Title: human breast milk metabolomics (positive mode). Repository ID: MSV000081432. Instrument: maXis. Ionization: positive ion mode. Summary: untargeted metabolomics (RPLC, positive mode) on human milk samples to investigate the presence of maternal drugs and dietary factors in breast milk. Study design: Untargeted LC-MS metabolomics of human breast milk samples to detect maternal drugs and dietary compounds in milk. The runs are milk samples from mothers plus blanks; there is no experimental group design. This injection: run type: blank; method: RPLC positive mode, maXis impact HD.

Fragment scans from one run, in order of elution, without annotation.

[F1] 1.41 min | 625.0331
623.032:32
622.030:100
558.013:7
541.008:7
540.006:17
477.988:8
475.994:6
393.970:7
351.961:5
331.951:4

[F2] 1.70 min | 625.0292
623.032:35
622.029:100
558.013:7
541.009:5
540.008:17
478.994:3
477.991:8
475.996:5
415.974:5
393.973:7

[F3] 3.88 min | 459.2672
388.900:12
344.159:11
322.910:11
221.131:13
147.069:19
146.094:13
131.071:12
124.078:11
103.039:100
87.046:30

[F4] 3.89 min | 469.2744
469.276:100
452.270:7
451.265:18
433.249:9
232.962:12
226.999:6
196.987:6
155.008:7
111.043:7
86.094:6

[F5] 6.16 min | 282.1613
220.886:13
220.175:22
219.175:100
203.147:23
167.130:14
163.109:25
159.120:14
138.137:21
123.079:20
107.052:13

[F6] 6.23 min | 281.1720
279.286:8
238.102:9
208.170:8
198.072:8
197.067:14
196.062:100
191.114:8
178.049:9
152.073:16
150.057:9

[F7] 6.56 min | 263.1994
261.131:14
196.059:11
185.099:10
184.100:100
172.785:9
165.048:10
156.974:10
147.986:11
128.060:10
123.089:12

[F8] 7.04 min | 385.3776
385.378:6
383.272:10
325.331:14
324.360:9
324.324:100
294.086:7
293.213:7
225.042:11
175.115:6
103.960:7

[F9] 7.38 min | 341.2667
341.266:100
284.179:8
235.149:15
193.114:9
137.057:9
136.070:9
107.087:10
99.080:9
93.072:10
81.072:11

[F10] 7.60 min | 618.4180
618.422:39
540.006:100
477.989:39
475.992:60
455.987:56
415.971:38
413.975:37
349.979:34
291.233:85
247.207:35

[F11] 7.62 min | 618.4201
540.006:86
477.990:65
475.989:47
413.979:48
291.231:79
247.208:100
163.112:37
158.968:34
147.082:41
133.087:37

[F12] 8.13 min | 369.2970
369.300:100
181.153:9
177.128:8
135.117:10
131.046:9
121.102:19
115.074:8
110.069:9
109.102:8
95.086:10

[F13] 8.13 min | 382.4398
382.440:100
276.134:4
273.123:3
242.290:6
216.257:4
214.254:18
184.087:3
183.882:3
133.105:3
98.963:4

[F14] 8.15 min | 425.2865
425.288:100
299.135:8
256.272:9
209.152:9
195.125:10
155.050:9
153.125:9
151.012:10
133.089:9
123.117:9

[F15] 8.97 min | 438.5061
438.504:100
375.362:6
321.168:6
303.118:8
270.318:10
214.254:13
197.186:7
131.006:6
123.120:7
60.067:7

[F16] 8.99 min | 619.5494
619.558:68
558.021:99
540.008:100
477.992:54
475.999:34
455.988:31
393.974:43
290.007:37
267.950:34
248.989:36

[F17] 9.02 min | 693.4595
693.459:100
691.510:8
506.356:9
505.356:29
438.218:10
437.218:13
211.096:8
164.108:6
117.091:6
97.104:6

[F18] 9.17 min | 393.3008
393.300:84
391.213:25
281.172:29
264.271:25
161.129:13
150.028:27
149.051:19
149.026:100
148.050:14
64.069:12

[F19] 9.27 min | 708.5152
664.460:40
663.456:56
609.395:16
608.397:32
607.394:87
552.333:30
551.331:100
496.273:24
495.268:58
439.205:32

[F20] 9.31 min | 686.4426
686.442:100
683.532:2
610.407:3
554.346:4
553.339:2
390.405:3
213.113:2
160.088:2
155.107:2
117.091:3

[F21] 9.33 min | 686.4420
686.442:100
683.378:3
610.408:4
609.380:2
497.268:3
496.265:2
442.219:3
245.192:2
233.178:2
133.994:2

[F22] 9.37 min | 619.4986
558.023:21
540.010:100
476.112:22
455.990:38
429.280:27
415.977:27
349.976:25
257.246:37
247.204:21
105.008:21

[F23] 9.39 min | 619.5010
558.025:27
540.016:100
477.996:41
475.994:25
457.982:23
455.988:27
393.975:26
287.953:23
257.252:68
117.093:23

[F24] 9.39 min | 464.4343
462.338:75
298.343:66
278.915:56
270.327:60
214.255:81
195.124:100
135.976:71
133.089:77
123.030:60
97.008:60

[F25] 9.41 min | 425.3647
425.366:100
311.219:18
291.191:12
242.854:11
220.106:12
203.023:12
184.891:14
174.991:12
165.100:18
109.109:11

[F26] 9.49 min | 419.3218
417.229:10
375.289:9
330.204:11
278.233:9
184.893:10
167.034:9
150.030:14
149.027:100
129.047:10
121.100:12

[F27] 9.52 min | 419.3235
417.373:14
417.208:9
383.268:7
168.116:7
150.029:15
149.060:7
149.026:100
122.106:7
111.123:7
82.039:7

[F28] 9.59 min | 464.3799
462.409:100
427.241:56
259.123:55
236.092:65
211.097:59
184.894:87
149.029:58
142.161:59
117.048:54
82.992:57

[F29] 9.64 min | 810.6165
679.464:32
447.298:37
407.297:25
251.190:27
233.177:38
184.077:26
175.137:79
137.107:25
117.092:100
115.077:50

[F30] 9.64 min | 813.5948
795.548:28
737.511:31
621.424:30
505.340:22
407.304:22
233.181:51
184.077:100
175.136:38
117.092:66
115.079:22

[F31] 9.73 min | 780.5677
777.612:19
540.418:25
261.174:23
233.176:33
203.131:88
175.139:55
145.090:18
117.093:43
115.078:41
87.045:100

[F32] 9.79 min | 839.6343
737.516:26
621.433:41
505.340:24
291.220:33
233.178:79
175.136:70
157.106:24
117.092:100
115.076:36
108.089:27

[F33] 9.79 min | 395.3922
393.211:66
379.314:67
349.198:100
261.110:66
198.992:68
174.098:63
158.974:94
136.938:65
134.100:83
107.105:63

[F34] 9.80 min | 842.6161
679.472:40
621.423:48
563.382:31
505.339:26
389.255:53
233.178:35
175.135:57
117.093:100
115.078:67
108.087:41

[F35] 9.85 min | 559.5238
559.523:100
557.494:4
544.706:4
397.332:4
255.239:4
205.118:7
185.218:4
140.961:5
115.086:4
97.110:4

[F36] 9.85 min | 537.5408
371.169:5
327.233:5
300.309:5
299.309:28
284.292:5
283.287:28
282.284:100
281.298:17
175.016:10
110.110:4

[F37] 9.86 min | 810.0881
457.283:25
319.213:22
291.223:19
233.181:23
229.145:25
203.131:25
175.135:41
145.086:20
117.093:53
87.045:100

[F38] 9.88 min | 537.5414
537.536:8
535.329:6
311.300:7
300.312:8
299.310:15
284.288:9
283.286:21
282.284:100
281.300:24
175.019:7

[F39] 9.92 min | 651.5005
510.188:26
487.338:26
430.285:31
315.295:27
258.254:41
257.252:100
199.207:78
197.095:30
175.129:33
117.092:59

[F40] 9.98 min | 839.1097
435.301:20
291.222:31
261.171:54
233.178:66
229.148:28
203.132:96
175.137:67
117.092:100
115.074:35
87.047:57

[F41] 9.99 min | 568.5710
568.573:70
566.493:18
313.335:21
312.330:39
312.300:29
311.301:39
285.297:34
284.298:100
283.268:44
247.202:16

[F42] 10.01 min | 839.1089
261.173:44
233.177:55
229.154:31
203.131:62
175.137:66
173.121:28
157.121:28
145.087:39
117.092:50
87.045:100

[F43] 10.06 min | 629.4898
621.408:65
458.453:50
371.250:73
282.255:54
281.252:70
271.266:89
233.178:50
213.222:100
155.181:64
137.131:52

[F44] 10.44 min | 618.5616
616.531:12
311.303:20
285.262:14
284.267:18
283.261:100
269.246:36
256.232:14
255.229:28
241.217:14
86.107:12

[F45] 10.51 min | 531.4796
531.480:100
529.456:14
424.445:9
255.053:10
231.212:9
191.032:9
184.096:8
162.102:8
159.122:8
149.046:11

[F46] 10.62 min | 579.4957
579.495:100
349.216:5
330.336:5
325.323:4
312.336:5
297.286:4
285.182:4
255.235:4
222.147:5
163.911:4

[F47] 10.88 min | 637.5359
637.537:100
634.549:8
606.636:7
284.264:8
283.267:9
226.957:7
158.972:8
151.076:7
133.102:8
90.978:9

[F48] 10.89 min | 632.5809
629.540:12
414.184:9
284.265:34
283.262:100
283.215:11
281.215:9
269.241:13
255.230:16
109.106:9
95.084:9

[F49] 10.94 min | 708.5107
665.462:9
664.457:32
663.453:75
608.394:44
607.389:94
552.331:32
551.328:100
496.268:28
495.265:75
439.203:22

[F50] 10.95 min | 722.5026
686.440:11
685.434:100
663.452:7
608.389:7
607.391:10
551.325:14
496.270:7
495.262:13
439.202:7
383.140:5

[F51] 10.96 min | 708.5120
664.454:30
663.454:67
608.393:32
607.390:100
552.332:40
551.329:95
497.268:11
496.268:30
495.266:78
439.203:17

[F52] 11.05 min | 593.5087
593.511:100
327.333:11
312.327:18
311.295:10
310.310:11
283.262:17
234.840:9
193.083:8
169.166:8
89.069:9

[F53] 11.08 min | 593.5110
593.511:100
591.385:6
586.425:6
312.326:13
264.264:6
252.974:6
207.099:5
171.108:6
133.079:6
115.078:6

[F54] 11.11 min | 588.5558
562.367:30
389.257:40
333.193:43
284.267:34
283.263:100
269.239:26
161.105:29
139.115:29
123.119:26
99.082:29

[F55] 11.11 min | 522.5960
522.595:100
464.987:8
433.440:9
395.218:9
319.134:8
270.318:13
195.127:8
174.015:10
146.914:9
137.060:9

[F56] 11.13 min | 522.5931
522.593:100
480.389:10
426.494:11
423.887:11
373.082:10
321.062:11
270.318:10
167.104:11
136.049:10
109.097:10

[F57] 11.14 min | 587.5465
587.547:100
529.112:4
454.286:4
413.297:4
315.190:4
313.017:5
284.265:4
283.262:19
209.080:4
175.012:4

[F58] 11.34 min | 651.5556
651.551:100
649.540:7
426.168:6
311.294:6
245.088:5
205.110:6
196.118:7
189.163:5
123.075:6
123.044:6

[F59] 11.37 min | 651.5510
651.551:100
649.322:10
648.753:14
640.926:13
480.308:10
409.163:11
381.276:13
323.293:10
309.189:10
196.062:16

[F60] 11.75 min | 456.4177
456.416:100
409.187:11
269.038:11
255.124:11
253.112:11
235.117:11
223.107:12
184.976:12
175.091:11
150.090:14

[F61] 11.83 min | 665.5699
665.570:100
663.546:11
663.481:12
663.435:13
575.329:11
523.845:11
495.286:11
390.926:12
311.297:15
87.045:12

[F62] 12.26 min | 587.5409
587.542:100
585.472:7
387.242:6
313.230:5
192.037:5
182.977:8
177.014:5
133.090:6
133.067:5
123.041:6

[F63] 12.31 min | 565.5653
328.340:6
327.333:32
311.312:27
310.311:100
309.325:18
300.306:8
299.308:13
283.283:25
282.280:84
281.294:16

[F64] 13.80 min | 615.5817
615.578:100
601.341:12
597.379:11
571.142:10
425.076:13
343.223:29
315.183:11
309.129:12
161.080:11
93.096:11

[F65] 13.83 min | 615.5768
615.579:100
613.401:6
355.184:7
341.215:7
267.131:6
258.102:6
228.890:6
204.185:7
133.086:7
123.046:6

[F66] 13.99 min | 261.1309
261.131:100
220.168:9
189.129:9
189.101:16
183.086:10
164.930:9
164.106:14
146.960:11
145.062:10
135.028:12

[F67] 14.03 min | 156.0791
156.079:100
154.134:9
154.062:22
150.892:9
146.059:10
143.085:9
128.058:17
113.055:9
111.090:9
97.074:10
